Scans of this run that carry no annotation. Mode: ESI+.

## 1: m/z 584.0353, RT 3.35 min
136.079	100
129.107	74
86.102	36
201.123	36
215.145	31
147.081	31
187.107	30
244.166	29
245.125	29
185.165	29
239.101	23
243.135	20
169.100	20
185.129	19
110.075	19
336.171	19
213.159	18
227.099	18
197.135	17
186.125	17
229.097	17
242.074	17

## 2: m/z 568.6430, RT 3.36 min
147.079	100
185.166	94
218.113	67
213.160	62
129.105	55
130.054	36
86.101	32
136.077	30
201.088	29
386.205	24
120.084	20
180.103	18
84.087	18
169.100	17
186.167	16
214.165	16
240.131	15
187.111	13
110.075	13
148.082	13
199.107	12
244.129	12

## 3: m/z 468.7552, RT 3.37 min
129.104	100
110.076	99
136.078	85
133.064	85
131.084	77
159.081	49
120.086	41
197.131	41
185.166	40
201.125	37
86.101	35
157.138	29
116.036	26
181.098	25
453.207	24
251.149	24
141.103	24
226.118	22
173.127	22
208.103	22
84.050	22
169.103	22

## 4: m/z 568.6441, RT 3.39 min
185.165	100
147.078	96
213.160	65
218.114	57
129.104	41
130.054	27
240.131	25
86.101	24
120.084	23
324.151	23
201.085	22
102.063	20
169.099	18
483.222	18
187.107	17
386.206	17
141.106	17
500.124	16
427.098	16
201.129	14
186.126	14
512.125	14

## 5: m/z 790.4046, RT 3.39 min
421.206	100
370.205	31
790.413	29
240.135	28
169.100	27
609.330	23
422.212	22
538.293	15
521.266	15
535.248	15
592.309	15
354.177	13
256.161	12
143.084	9
228.136	9
283.140	9
253.116	9
496.250	8
325.190	8
110.077	8
212.100	8
787.423	8

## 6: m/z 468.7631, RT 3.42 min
187.109	100
394.182	88
129.106	87
132.105	76
203.138	59
377.159	58
110.075	57
376.172	54
86.103	48
156.079	46
120.085	41
228.134	38
136.078	38
185.166	35
201.128	29
251.149	25
395.187	25
171.154	24
223.156	24
102.058	24
171.116	23
186.091	23

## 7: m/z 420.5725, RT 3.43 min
110.076	100
253.164	87
270.189	84
129.105	52
169.136	39
369.263	37
197.128	36
120.085	33
341.264	28
412.303	27
136.079	24
235.118	24
132.105	24
86.103	23
84.084	22
185.130	22
159.094	21
328.222	21
188.071	18
155.085	17
227.101	17
199.112	17

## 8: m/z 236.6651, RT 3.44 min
197.104	100
138.067	30
214.129	23
115.092	22
155.085	13
198.104	12
180.078	11
86.103	10
127.093	7
112.093	6
169.107	6
113.073	4

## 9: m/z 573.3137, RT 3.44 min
161.094	100
185.166	87
144.068	62
232.130	44
213.160	43
86.102	43
129.104	39
136.076	37
185.130	29
201.124	22
197.130	20
110.073	18
240.133	18
120.083	17
258.142	17
173.128	16
314.206	16
400.220	16
199.107	16
157.137	15
212.104	15
171.116	14

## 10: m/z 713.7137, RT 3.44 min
185.168	100
213.163	52
330.199	45
129.105	35
711.365	25
621.834	20
86.102	20
273.117	18
186.169	18
244.130	17
258.107	16
639.360	16
229.120	16
242.151	15
386.199	15
214.161	14
357.158	13
227.119	13
711.852	12
300.192	11
358.203	11
295.181	11

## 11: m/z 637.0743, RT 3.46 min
185.165	100
637.077	62
136.078	48
213.160	41
239.102	29
129.105	24
86.102	14
186.168	13
159.093	8
577.305	6
515.761	6
577.803	6
240.106	6
577.556	5
214.162	5
275.101	5
137.081	5
389.128	5
618.323	5
632.326	5
618.574	4
551.278	4

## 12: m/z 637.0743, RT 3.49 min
185.166	100
136.078	60
213.160	44
239.104	36
129.106	26
86.101	16
186.169	14
159.093	11
637.079	10
214.163	7
509.208	7
187.071	6
244.128	6
120.081	6
240.107	6
201.125	6
137.081	6
300.195	5
247.111	5
173.131	5
252.106	5
228.134	5

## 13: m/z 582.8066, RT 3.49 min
185.167	100
213.158	49
187.146	41
129.106	28
215.141	21
314.208	18
86.102	18
110.075	16
201.124	16
120.083	14
533.297	12
147.116	12
169.099	11
296.198	10
284.126	10
296.136	10
469.260	8
262.138	8
462.255	8
433.196	8
186.173	7
173.128	7

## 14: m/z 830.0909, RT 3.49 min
830.097	100
449.244	26
828.404	16
828.449	15
185.168	14
129.106	14
244.130	14
213.157	13
827.429	11
580.348	11
750.916	9
258.146	9
450.247	9
479.254	9
621.856	9
827.510	9
469.237	9
229.154	8
658.295	8
811.380	8
826.367	8
229.120	8

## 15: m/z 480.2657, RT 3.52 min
129.105	100
159.091	58
86.100	51
226.118	45
120.085	40
186.124	35
417.247	32
258.142	31
159.114	29
267.108	26
185.128	25
197.127	25
110.075	25
169.095	24
136.080	24
143.120	21
199.107	20
244.126	18
471.260	18
187.118	18
240.135	18
84.085	17

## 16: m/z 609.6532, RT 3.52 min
129.104	100
185.166	80
213.162	40
156.075	35
170.092	35
120.083	34
607.344	33
187.109	31
147.082	31
338.205	27
296.193	26
339.205	24
187.144	22
185.092	22
201.127	21
173.132	21
243.104	21
344.183	20
171.095	19
191.117	19
110.067	19
213.126	19

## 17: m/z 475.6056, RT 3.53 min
156.078	100
211.145	94
242.151	77
183.149	76
465.278	69
255.143	58
86.102	46
129.104	34
110.076	33
214.152	29
120.085	27
225.123	25
240.097	25
187.108	24
310.211	22
370.206	22
466.283	22
131.121	21
473.230	21
208.093	20
136.077	18
201.122	18

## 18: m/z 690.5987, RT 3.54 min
162.078	100
144.068	40
185.165	39
233.113	27
213.159	24
136.079	21
129.106	15
326.205	13
102.060	10
163.081	10
201.123	10
346.230	9
327.211	9
159.092	8
338.204	8
234.120	8
215.100	7
187.114	7
290.136	7
272.121	7
185.130	7
229.154	7

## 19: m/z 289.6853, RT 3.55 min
202.087	100
160.078	58
110.074	26
132.085	15
159.092	14
203.087	13
170.064	12
219.117	6
161.080	6
130.069	5
211.144	5

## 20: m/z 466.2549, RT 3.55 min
120.084	100
129.105	84
110.075	77
185.166	53
136.080	44
187.146	41
209.103	40
173.130	38
201.125	34
86.102	33
166.089	32
235.113	25
263.100	22
143.121	21
169.100	21
185.132	20
215.141	20
84.087	19
229.157	17
316.150	17
162.079	17
159.095	16

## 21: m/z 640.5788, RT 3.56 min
185.166	100
136.078	57
253.118	45
213.160	39
129.105	19
640.581	10
86.102	9
214.163	9
186.169	8
300.191	8
344.215	7
137.084	7
110.075	6
244.128	6
201.125	6
389.132	5
258.111	4
226.123	4
173.129	4
637.830	4
90.061	4

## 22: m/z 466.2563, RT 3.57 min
110.075	100
129.107	66
120.084	66
354.201	63
185.132	37
166.088	35
300.155	34
157.136	31
280.132	31
292.200	29
86.101	29
169.098	25
201.121	25
136.079	24
185.164	21
187.145	21
228.134	20
181.108	20
234.122	19
215.137	17
246.082	17
221.093	17

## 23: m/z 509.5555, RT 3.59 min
129.105	100
136.079	75
173.093	71
185.166	68
300.188	37
197.125	23
159.093	22
84.086	22
169.101	22
201.125	20
173.129	18
137.083	17
120.084	17
213.159	17
242.184	17
424.243	16
110.075	16
174.098	15
226.118	15
235.110	15
283.176	15
301.191	15

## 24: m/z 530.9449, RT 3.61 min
201.124	100
185.166	49
129.105	21
213.159	20
120.085	18
136.080	15
86.102	13
314.204	12
187.108	11
202.126	8
187.144	8
215.140	7
110.075	7
296.193	7
199.182	6
186.167	6
433.203	5
171.112	5
197.128	5
328.220	5
188.149	4
186.124	4

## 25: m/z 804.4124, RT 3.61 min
804.420	100
405.212	37
639.347	24
640.354	13
213.162	8
622.326	6
519.249	6
138.062	5
240.133	5
644.020	5
568.311	5
802.430	5
400.219	5
406.213	4
455.231	4
787.398	4
361.191	4
268.173	4
185.170	4
101.075	4
786.415	4
185.122	4

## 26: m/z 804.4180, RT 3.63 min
314.207	100
804.425	81
276.134	50
491.221	47
405.210	43
401.235	40
404.187	32
169.099	26
315.203	25
244.131	25
216.096	24
185.167	24
120.085	24
529.295	19
372.153	18
217.157	17
240.133	17
213.162	15
639.346	15
165.105	15
327.133	15
212.105	15

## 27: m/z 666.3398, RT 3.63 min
435.232	100
563.294	67
446.165	60
203.086	57
185.170	55
666.341	55
436.239	48
332.128	45
129.107	42
443.762	41
664.351	35
213.159	35
211.147	34
244.092	32
86.104	29
401.147	29
201.126	28
173.130	25
187.112	25
136.077	23
272.162	23
444.254	22

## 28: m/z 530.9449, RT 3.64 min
201.123	100
185.166	32
129.105	32
213.160	26
120.085	22
110.076	19
187.149	19
136.078	17
202.129	14
187.107	14
314.208	14
143.118	12
183.151	12
197.130	11
228.135	11
215.134	10
159.092	10
86.101	9
101.075	9
199.180	8
172.113	8
157.133	8

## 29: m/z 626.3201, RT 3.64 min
173.093	100
350.169	77
343.198	63
185.165	34
623.027	28
276.135	23
187.110	21
351.168	19
129.107	18
136.077	17
120.085	16
185.093	15
213.126	14
110.073	13
624.031	13
213.160	12
217.129	12
86.102	11
253.117	10
196.100	10
229.155	10
187.087	8

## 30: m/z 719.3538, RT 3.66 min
316.188	100
173.128	90
201.119	87
717.401	63
211.142	49
229.159	44
219.133	42
716.392	40
717.292	37
562.797	36
370.212	32
185.100	32
243.130	31
327.162	31
116.076	30
159.088	30
207.068	30
120.085	29
444.234	29
129.107	29
174.129	29
298.173	29

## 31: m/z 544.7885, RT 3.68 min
129.104	100
350.167	99
217.134	81
304.133	62
120.085	62
245.127	54
200.141	48
253.118	47
136.078	36
242.148	35
257.123	35
185.128	33
197.127	29
371.203	28
242.186	26
110.076	26
352.197	26
370.209	26
159.094	26
215.143	25
86.102	25
211.144	24

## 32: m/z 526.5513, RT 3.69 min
129.105	100
120.084	59
187.110	57
110.075	42
86.101	29
201.121	28
213.122	28
276.169	23
136.079	18
311.167	15
185.163	14
171.113	14
84.087	14
173.128	14
260.195	14
251.150	13
269.136	13
181.102	12
215.137	12
453.213	12
225.098	12
167.096	12

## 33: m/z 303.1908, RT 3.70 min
287.149	100
120.084	48
185.102	24
245.129	18
228.104	14
183.150	11
288.153	11
86.101	10
217.140	7
112.089	6
225.174	6
170.064	6
244.149	5
270.121	5
270.201	4

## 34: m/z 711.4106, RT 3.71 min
300.188	100
347.138	92
711.420	42
708.336	32
229.151	28
465.265	27
470.289	26
373.164	23
183.149	20
709.357	19
201.123	19
226.119	19
242.151	17
494.200	16
495.274	16
325.185	16
215.138	15
216.100	15
213.157	15
301.199	15
348.143	14
229.120	14

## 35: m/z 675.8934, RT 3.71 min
229.152	100
343.195	33
187.107	22
675.885	17
129.106	17
110.076	16
674.354	14
159.076	14
131.083	13
230.162	12
358.165	12
201.127	12
185.168	12
120.087	11
280.127	11
131.119	11
211.144	10
242.148	10
315.135	10
166.085	10
216.093	10
136.079	9

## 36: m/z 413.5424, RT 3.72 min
303.145	100
110.075	97
129.105	92
235.119	85
120.084	77
400.197	49
136.078	47
207.125	46
237.123	35
130.090	32
166.064	31
230.151	30
84.085	22
171.115	20
166.089	19
181.099	15
265.116	14
212.137	13
185.130	13
175.108	13
283.145	12
285.133	12

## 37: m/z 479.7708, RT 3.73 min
185.167	100
213.160	73
170.094	45
147.078	44
86.102	43
120.084	42
130.052	39
129.103	34
211.142	32
110.076	31
217.132	28
242.150	28
370.204	25
214.156	22
136.078	21
169.098	21
218.113	19
183.152	18
257.127	18
263.139	18
245.126	18
201.086	16

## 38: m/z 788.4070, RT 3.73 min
187.109	100
786.435	34
584.346	14
585.350	8
409.239	7
173.096	5
556.340	5
471.257	5
188.110	5
788.405	4
228.134	4
120.085	4

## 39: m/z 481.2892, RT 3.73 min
185.166	100
213.159	48
86.101	40
130.053	26
170.095	21
110.075	21
147.079	21
129.106	20
218.114	17
242.150	16
136.079	16
186.169	16
214.160	15
217.135	13
211.145	13
479.301	13
225.121	10
183.152	10
120.084	10
269.160	10
370.206	9
185.131	9

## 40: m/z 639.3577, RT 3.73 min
185.166	100
213.161	82
147.077	49
218.113	40
386.203	30
326.244	30
129.106	28
187.112	22
186.167	21
86.103	20
110.074	17
197.127	15
185.129	15
157.137	14
201.120	14
130.051	14
136.077	14
214.166	13
120.084	13
211.149	12
387.199	12
215.145	11

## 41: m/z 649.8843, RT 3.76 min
201.123	100
173.131	58
648.367	53
357.249	52
282.180	47
444.280	46
649.885	45
183.117	32
557.362	19
147.116	17
129.104	15
445.284	15
213.161	15
183.149	14
242.146	13
243.111	13
431.273	11
120.086	11
174.133	11
214.118	10
155.121	10
185.129	10

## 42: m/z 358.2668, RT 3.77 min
86.102	100
110.076	20
120.086	13
155.066	12
286.091	9
130.071	8
205.070	8
159.086	8
166.095	8
213.886	8
342.129	6
129.104	6
251.150	6
329.136	6
300.101	6
170.069	6
202.060	6
87.046	6
141.063	6
185.106	6
199.173	6
153.071	6

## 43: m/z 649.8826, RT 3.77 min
201.124	100
173.132	60
282.180	60
357.248	47
444.280	43
129.106	38
648.369	36
649.887	35
213.160	31
136.079	30
557.357	26
185.163	24
283.186	24
183.112	22
86.102	22
156.081	20
226.128	19
243.133	18
200.138	17
187.108	16
242.159	15
443.227	15

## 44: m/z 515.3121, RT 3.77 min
240.097	100
239.114	95
211.121	77
120.083	61
110.075	61
257.122	58
128.086	52
146.120	52
129.104	42
129.068	40
146.095	40
497.313	36
212.110	31
195.078	28
101.075	26
214.153	25
84.087	23
185.164	23
187.110	22
197.130	21
223.075	21
156.080	20

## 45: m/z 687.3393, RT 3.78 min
344.162	100
660.826	26
645.317	21
289.153	21
315.193	18
325.176	17
425.710	17
660.324	17
345.160	16
307.164	16
279.170	15
277.154	15
488.240	15
249.158	13
86.102	11
470.233	11
685.385	11
213.122	11
297.178	11
678.332	10
687.331	10
185.130	10

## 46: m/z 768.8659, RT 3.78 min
469.278	100
505.241	71
407.190	60
506.246	33
470.276	29
766.396	27
370.212	23
300.189	22
765.389	16
261.118	16
485.276	15
353.181	15
451.262	14
262.116	13
187.111	12
257.129	12
201.125	12
136.078	12
452.258	12
226.122	11
147.080	10
408.196	9

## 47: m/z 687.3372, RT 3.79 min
344.163	100
307.165	58
660.330	51
277.153	35
325.177	31
660.824	28
136.078	26
279.170	21
216.124	21
426.216	20
442.236	19
289.150	19
645.825	19
440.210	18
645.319	18
199.144	17
180.104	15
470.224	15
145.051	15
249.159	14
684.400	14
280.167	14

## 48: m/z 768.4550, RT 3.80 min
407.191	100
469.273	56
370.207	54
505.239	52
300.189	43
226.118	36
353.181	35
257.125	34
451.260	30
408.193	22
506.240	21
768.461	19
215.140	18
129.105	17
470.272	17
352.193	16
261.118	15
325.185	14
354.186	14
217.134	14
245.128	14
452.256	12

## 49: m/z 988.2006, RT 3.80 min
456.279	100
147.079	54
505.239	49
246.146	30
310.215	25
457.278	22
988.193	15
211.144	14
970.498	12
387.258	11
183.150	9
768.377	9
130.052	8
203.094	8
985.122	8
506.241	8
939.514	8
892.465	7
439.259	7
483.283	7
147.053	7
944.000	7

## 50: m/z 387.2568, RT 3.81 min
197.129	100
256.165	62
196.145	44
146.120	43
208.098	38
86.102	37
84.049	26
214.155	22
131.119	21
152.110	20
129.068	19
257.161	16
225.121	15
215.140	13
169.136	11
101.075	11
147.124	9
141.068	8
198.131	7
124.043	7
83.065	6
258.148	6

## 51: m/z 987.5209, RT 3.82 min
987.529	100
505.241	20
456.278	10
506.244	8
246.145	5
147.082	3
483.290	2
970.521	2
457.284	2
488.212	2
727.420	1
968.638	1
387.272	1
204.084	1
985.569	1
984.564	1
136.081	1
551.354	1
971.506	1
985.501	1
262.116	1
507.258	1

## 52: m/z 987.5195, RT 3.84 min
505.238	100
987.522	36
506.243	30
483.289	16
370.208	10
353.180	9
618.321	7
466.273	6
488.212	6
507.245	6
257.125	5
359.172	5
456.284	5
211.147	5
970.496	4
147.079	4
969.514	4

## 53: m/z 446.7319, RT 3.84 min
159.093	100
237.133	55
129.104	44
171.150	44
136.080	38
170.059	35
130.062	33
256.143	31
110.074	30
147.078	29
120.083	28
199.145	28
204.134	28
284.137	28
245.132	23
390.211	19
385.184	19
183.154	19
147.116	18
84.086	18
263.143	18
130.090	17

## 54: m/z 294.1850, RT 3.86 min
159.094	100
130.068	71
253.164	59
112.091	38
132.082	35
185.105	28
144.084	23
120.083	21
157.113	15
160.095	14
198.127	14
170.061	13
194.115	13
175.120	13
131.072	12
115.088	11
140.085	11
211.146	11
143.083	10
180.104	10
86.101	9
256.146	8

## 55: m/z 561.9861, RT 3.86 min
156.078	100
242.148	64
86.102	39
110.074	27
131.121	27
225.120	21
129.105	20
255.145	20
465.282	20
208.101	14
214.156	13
197.129	13
240.100	12
243.149	11
120.083	11
131.083	11
379.205	9
310.206	9
136.077	9
201.124	9
211.142	9
237.138	9

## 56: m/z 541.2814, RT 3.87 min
136.079	100
159.093	44
292.127	44
181.098	40
129.104	38
227.140	27
417.247	26
211.143	20
170.062	18
426.199	16
110.074	14
86.102	14
186.124	14
120.085	13
285.194	13
275.101	13
183.151	13
339.160	13
257.123	12
372.209	11
329.148	11
220.111	10

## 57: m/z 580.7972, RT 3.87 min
159.094	100
185.168	80
136.078	63
213.161	52
201.122	37
417.245	37
215.141	36
129.106	34
133.064	28
187.113	27
86.100	26
171.149	24
220.115	24
211.146	22
110.076	20
160.097	17
285.194	17
130.088	16
202.129	16
155.084	15
120.085	15
130.069	15

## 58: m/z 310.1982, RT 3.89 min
287.150	100
120.085	30
304.176	26
288.150	17
185.103	13
225.171	11
245.126	10
115.091	7
228.103	7
130.068	5
157.113	5
305.176	4
140.082	4

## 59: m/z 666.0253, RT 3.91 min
666.029	100
237.134	96
129.105	36
350.216	36
166.063	26
603.324	25
417.244	25
220.108	19
186.125	18
159.094	15
238.137	15
133.063	14
209.139	13
568.311	13
518.774	13
604.328	11
351.217	10
372.200	10
568.806	10
519.272	10
483.254	9
232.130	9

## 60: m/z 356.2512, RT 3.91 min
243.168	100
110.075	23
146.118	12
183.149	9
178.141	8
244.173	7
202.106	7
84.086	6
253.167	6
223.162	6
130.110	5
271.096	5
210.088	5
96.075	5
203.135	5
104.057	5
174.131	5
234.074	5
93.050	5
261.149	5
109.995	5
340.054	5

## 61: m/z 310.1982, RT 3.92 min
287.150	100
304.177	39
120.086	25
288.155	22
245.128	15
185.105	12
138.067	9
112.090	9
228.098	9
225.174	7
298.190	7
105.073	7
262.148	6
103.058	6
143.079	6
186.103	6
170.062	6
305.178	5
115.091	4
86.100	4
239.083	4
246.135	4

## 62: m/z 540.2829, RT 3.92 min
159.095	100
417.243	53
129.105	46
136.078	43
183.152	37
120.084	26
110.074	25
245.127	24
471.274	23
211.143	22
215.143	20
220.107	20
170.061	18
187.085	17
237.128	17
166.088	17
86.101	17
102.058	16
263.138	15
226.117	15
418.244	15
213.092	15

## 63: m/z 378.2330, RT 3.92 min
378.234	100
180.103	21
120.083	19
136.077	15
129.104	10
197.125	10
110.077	8
146.117	8
217.137	8
267.134	8
207.115	7
223.159	7
181.108	6
86.102	6
263.143	6
266.028	6
82.058	6
327.207	5
249.161	5
120.059	5
145.033	5
202.087	5

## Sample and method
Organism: Mus musculus
MS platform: maXis 4G
Study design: Mice were gavaged with vehicle or bile acids (glycocholic, taurocholic, a mix of novel phenylalanocholic, leucocholic and tyrosocholic acids, and PLT). Feces, blood and gut and liver tissues were sampled to follow bile acid metabolism and distribution.
Sample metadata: material: stomach; treatment: PLT bile acid gavage; extract: methanol-water (7:3)
Project: Bile acids gavage experiment
